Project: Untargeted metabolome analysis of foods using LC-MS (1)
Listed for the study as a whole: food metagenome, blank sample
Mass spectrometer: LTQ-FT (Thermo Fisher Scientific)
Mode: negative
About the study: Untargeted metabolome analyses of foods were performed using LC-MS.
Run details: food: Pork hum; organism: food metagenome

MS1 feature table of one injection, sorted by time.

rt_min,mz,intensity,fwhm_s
10.60,648.997,4.2e4,14
10.60,519.031,3.8e4,14
10.60,1005.074,3.7e4,12
10.60,581.010,3.3e4,14
10.60,1101.050,3.3e4,10
10.60,995.024,3.2e4,12
10.60,1176.924,3.1e4,8
10.60,1073.061,2.9e4,12
10.60,927.037,2.9e4,8
10.60,825.055,2.7e4,6
10.60,961.031,2.7e4,10
10.60,824.972,2.7e4,8
10.60,1185.176,2.7e4,10
10.60,621.009,2.5e4,12
10.60,756.984,2.4e4,10
10.60,802.892,2.4e4,17
10.60,1039.151,2.2e4,12
10.60,1289.040,2.1e4,8
10.60,802.992,2.0e4,10
10.60,892.961,1.8e4,10
10.60,858.968,1.7e4,13
10.60,735.004,1.7e4,12
10.60,903.095,1.7e4,12
10.60,789.100,1.2e4,12
10.64,920.948,7.3e4,10
10.64,860.847,6.5e4,10
10.64,852.960,5.9e4,12
10.64,928.834,4.8e4,13
10.64,1108.936,4.4e4,10
10.64,988.935,4.3e4,10
10.64,740.845,4.3e4,8
10.64,897.086,4.2e4,14
10.64,604.871,3.8e4,8
10.64,688.997,3.2e4,12
10.64,790.980,3.2e4,8
10.64,672.859,2.8e4,12
10.64,722.992,2.8e4,16
10.64,1056.922,2.4e4,12
10.64,424.942,2.1e4,14
10.64,394.589,2.1e4,14
10.64,613.803,2.0e4,14
10.64,734.906,1.6e4,19
10.64,847.120,1.5e4,14
10.64,513.023,1.4e4,18
10.67,1110.234,2.4e4,16
10.67,870.880,2.1e4,16
10.67,552.433,2.0e4,28
10.67,747.871,1.4e4,24
10.70,458.879,6.5e4,12
10.70,819.081,5.6e4,14
10.70,955.056,5.4e4,14
10.70,1091.032,4.0e4,14
10.70,814.790,2.1e4,12
10.70,843.945,1.5e4,12
10.70,683.711,1.4e4,19
10.70,424.950,1.3e4,25
10.70,938.868,1.2e4,17
10.74,662.841,6.8e4,13
10.74,526.867,6.3e4,15
10.74,345.048,5.2e4,12
10.74,984.874,5.0e4,12
10.74,413.036,4.9e4,12
10.74,683.106,4.7e4,12
10.74,486.980,4.7e4,10
10.74,628.911,4.2e4,8
10.74,464.998,3.7e4,8
10.74,508.962,3.3e4,14
10.74,790.929,3.2e4,12
10.74,254.917,3.0e4,12
10.77,780.910,7.5e4,12
10.77,848.899,7.0e4,12
10.77,600.810,6.6e4,12
10.77,668.797,6.3e4,10
10.77,576.949,6.3e4,10
10.77,736.784,6.1e4,12
10.77,435.018,5.9e4,12
10.77,916.886,5.7e4,10
10.77,532.823,5.4e4,8
10.77,804.772,5.2e4,10
10.77,396.848,5.1e4,8
10.77,464.836,4.8e4,10
10.77,390.892,4.6e4,12
10.77,825.037,4.5e4,10
10.77,322.904,4.3e4,12
10.77,872.760,4.0e4,10
10.77,893.025,3.9e4,10
10.77,606.767,3.8e4,8
10.77,735.067,3.7e4,10
10.77,593.137,3.7e4,12
10.77,922.843,3.7e4,8
10.77,615.119,3.6e4,10
10.77,742.740,3.1e4,8
10.77,990.829,2.9e4,8
10.77,1052.861,2.8e4,10
10.77,796.885,2.8e4,8
10.77,722.941,2.6e4,16
10.77,1028.999,2.4e4,10
10.77,713.085,2.1e4,13
10.77,882.777,2.1e4,10
10.77,864.873,1.9e4,8
10.77,678.815,1.8e4,10
10.77,820.746,1.6e4,8
10.77,554.968,1.6e4,8
10.81,1046.905,6.1e4,15
10.81,1023.042,3.8e4,14
10.81,961.012,3.7e4,11
10.81,858.916,3.1e4,12
10.81,926.904,3.1e4,15
10.81,424.961,2.7e4,11
10.81,552.450,2.4e4,17
10.81,746.801,2.1e4,12
10.81,1062.878,2.0e4,12
10.81,1130.867,1.5e4,12
10.84,1017.085,4.4e4,7
10.87,792.859,5.1e4,7
10.87,949.100,5.1e4,9
10.87,853.008,4.5e4,17
10.87,717.029,4.3e4,9
10.87,972.960,4.1e4,7
10.87,604.916,3.7e4,7
10.87,536.883,2.5e4,7
10.87,740.889,2.3e4,7
10.87,558.586,1.6e4,26
10.89,892.891,7.2e4,13
10.89,1072.992,6.2e4,11
10.89,960.877,4.2e4,11
10.89,789.190,3.7e4,24
10.89,536.928,3.2e4,11
10.89,1110.264,3.1e4,13
10.89,981.144,3.1e4,11
10.89,823.186,3.1e4,13
10.89,666.946,3.0e4,15
10.89,885.003,2.9e4,11
10.89,704.900,2.7e4,19
10.89,908.864,2.4e4,7
10.89,750.951,2.3e4,11
10.89,564.280,2.0e4,29
10.93,779.059,6.0e4,15
10.93,1083.054,4.5e4,11
10.93,925.097,4.0e4,8
10.93,772.890,3.3e4,13
10.93,840.877,2.9e4,11
10.93,450.789,2.9e4,32
10.93,891.174,2.2e4,11
10.93,710.991,1.8e4,9
10.96,845.027,7.4e4,9
10.96,924.935,6.8e4,9
10.96,659.025,4.9e4,8
10.96,782.950,4.6e4,9
10.96,636.916,3.6e4,9
10.96,755.198,3.4e4,11
10.96,811.022,3.3e4,8
10.96,1038.930,2.7e4,11
10.96,643.005,2.6e4,9
10.96,1021.027,1.8e4,13
10.96,778.981,1.6e4,13
10.99,767.140,7.4e4,9
10.99,1105.057,7.0e4,7
10.99,856.947,6.8e4,11
10.99,992.921,6.7e4,11
10.99,665.067,6.6e4,13
10.99,1002.984,6.5e4,9
10.99,416.979,6.2e4,11
10.99,690.532,6.0e4,36
10.99,563.016,5.8e4,9
10.99,1071.134,5.4e4,7
10.99,485.129,5.1e4,11
10.99,788.959,5.1e4,9
10.99,1093.116,5.0e4,8
10.99,1092.955,4.8e4,9
10.99,720.972,4.6e4,9
10.99,1048.989,4.5e4,7
10.99,918.928,3.9e4,11
10.99,424.950,3.9e4,24
10.99,789.179,3.8e4,16
10.99,850.939,3.7e4,9
10.99,552.425,3.6e4,26
10.99,969.060,3.5e4,11
10.99,394.596,3.4e4,30
10.99,1040.943,3.3e4,15
10.99,745.156,2.6e4,9
10.99,842.119,2.5e4,41
10.99,564.722,2.3e4,46
10.99,812.984,2.2e4,7
10.99,747.873,2.2e4,33
10.99,518.964,1.9e4,23
11.02,602.969,3.9e4,7
11.02,519.590,3.6e4,91
11.02,519.965,3.4e4,74
11.02,670.956,3.4e4,9
11.02,960.971,3.3e4,101
11.02,394.590,3.0e4,28
11.02,520.968,2.5e4,36
11.02,614.933,2.3e4,11
11.05,660.992,5.6e4,8
11.05,908.920,3.9e4,10
11.05,963.544,3.4e4,93
11.05,772.939,2.2e4,13
11.05,422.302,2.2e4,23
11.05,1351.476,2.1e4,35
